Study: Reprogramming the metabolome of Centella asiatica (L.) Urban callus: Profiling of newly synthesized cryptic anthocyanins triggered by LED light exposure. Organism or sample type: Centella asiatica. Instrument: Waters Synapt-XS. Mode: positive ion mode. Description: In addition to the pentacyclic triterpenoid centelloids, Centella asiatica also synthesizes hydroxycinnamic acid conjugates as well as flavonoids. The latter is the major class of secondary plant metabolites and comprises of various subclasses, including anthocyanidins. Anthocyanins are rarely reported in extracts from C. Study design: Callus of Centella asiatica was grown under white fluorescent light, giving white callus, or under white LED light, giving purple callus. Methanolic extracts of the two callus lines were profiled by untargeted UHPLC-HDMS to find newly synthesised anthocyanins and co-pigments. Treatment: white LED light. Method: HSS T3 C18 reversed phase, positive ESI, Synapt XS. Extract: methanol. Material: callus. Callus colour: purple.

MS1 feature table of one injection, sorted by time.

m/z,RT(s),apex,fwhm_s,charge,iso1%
195.082,405,1.8e3,2,1,12
177.070,405,7.4e2,2,-,-
497.171,410,6.2e2,3,-,-
331.158,411,1.0e3,2,-,-
319.204,411,6.5e2,3,-,-
335.092,411,6.8e2,2,1,20
355.134,412,1.1e3,3,-,-
335.088,412,6.2e2,3,-,-
302.177,414,1.1e3,5,-,-
464.219,414,1.4e3,3,1,22
261.146,414,1.2e4,3,1,15
469.173,414,1.1e3,3,-,-
213.143,416,6.5e2,2,-,-
280.107,417,5.1e3,3,1,15
147.057,418,5.9e2,2,-,-
231.134,418,2.9e3,3,1,15
279.162,419,5.9e2,3,-,-
339.232,420,6.9e2,3,-,-
391.123,420,1.3e3,3,1,20
229.176,426,4.0e3,2,1,13
345.175,426,1.8e3,3,1,25
197.147,428,5.7e3,3,1,12
389.173,428,7.0e2,2,1,22
389.178,428,7.0e2,3,1,22
243.156,431,1.3e3,2,1,12
369.113,431,8.4e2,3,1,18
364.156,432,1.4e3,3,1,20
227.160,432,8.7e2,3,-,-
229.175,434,3.9e3,3,1,13
509.223,434,2.8e3,3,1,25
339.196,434,1.9e3,3,-,-
225.096,434,6.8e2,3,-,-
197.147,435,6.6e3,2,1,10
302.140,436,6.4e2,3,-,-
391.240,436,8.9e2,3,1,23
391.245,436,8.5e2,3,-,-
231.071,438,1.1e3,2,1,17
405.152,438,7.2e2,3,1,20
249.082,438,6.7e2,3,-,-
331.168,438,6.5e2,3,-,-
367.193,438,1.1e4,3,1,17
349.180,438,2.6e3,3,1,17
384.222,438,1.3e3,3,-,-
389.177,438,7.9e3,3,1,15
243.156,439,1.3e3,2,-,-
502.259,441,1.0e3,2,-,-
507.214,441,7.8e2,3,1,22
229.121,443,1.8e3,3,-,-
231.133,445,1.5e3,2,1,13
227.159,447,6.2e2,3,-,-
284.121,447,8.3e2,3,-,-
284.120,447,7.8e2,3,-,-
163.090,447,6.2e2,3,-,-
445.206,448,7.6e2,2,-,-
367.193,450,3.4e3,3,-,-
272.138,450,6.3e2,2,-,-
368.196,451,6.9e2,3,-,-
389.176,451,3.2e3,3,1,15
410.143,452,6.7e2,3,1,34
464.220,453,6.4e2,3,1,31
447.181,456,2.6e3,2,1,23
445.175,458,1.5e3,2,-,-
197.100,458,7.5e2,3,-,-
467.157,458,6.7e2,3,1,30
405.208,459,6.8e2,3,-,-
310.119,460,1.5e4,2,1,15
177.071,460,2.4e3,3,1,14
429.172,461,1.0e3,3,1,21
447.182,461,1.1e3,2,-,-
425.240,462,2.3e3,5,1,24
181.113,463,1.1e3,3,-,-
229.120,463,2.6e3,3,-,-
447.223,464,1.3e3,5,-,-
440.257,468,6.1e2,2,-,-
405.213,469,8.2e3,2,1,17
445.208,469,4.0e3,3,1,19
440.250,469,8.8e2,3,1,25
425.240,470,3.6e3,3,1,20
447.224,470,1.7e3,3,1,17
218.121,471,6.4e2,3,-,-
423.219,472,9.0e2,2,1,28
481.176,474,9.1e2,3,-,-
476.220,474,6.5e2,3,1,33
447.225,475,1.6e3,3,1,19
425.241,475,4.1e3,2,1,18
403.157,475,7.3e2,3,1,21
209.147,478,9.5e2,2,-,-
243.156,478,1.1e3,3,-,-
451.163,479,4.6e3,3,1,19
446.206,479,4.4e3,3,1,24
411.167,479,1.1e3,2,1,25
163.090,479,2.0e3,2,1,16
177.071,480,7.0e2,3,-,-
405.213,480,6.3e2,3,-,-
460.187,481,1.5e3,2,1,27
195.083,481,1.1e3,2,-,-
465.142,481,1.1e3,3,1,26
445.210,481,9.8e2,3,-,-
209.147,482,9.9e2,3,-,-
183.108,486,1.2e3,3,-,-
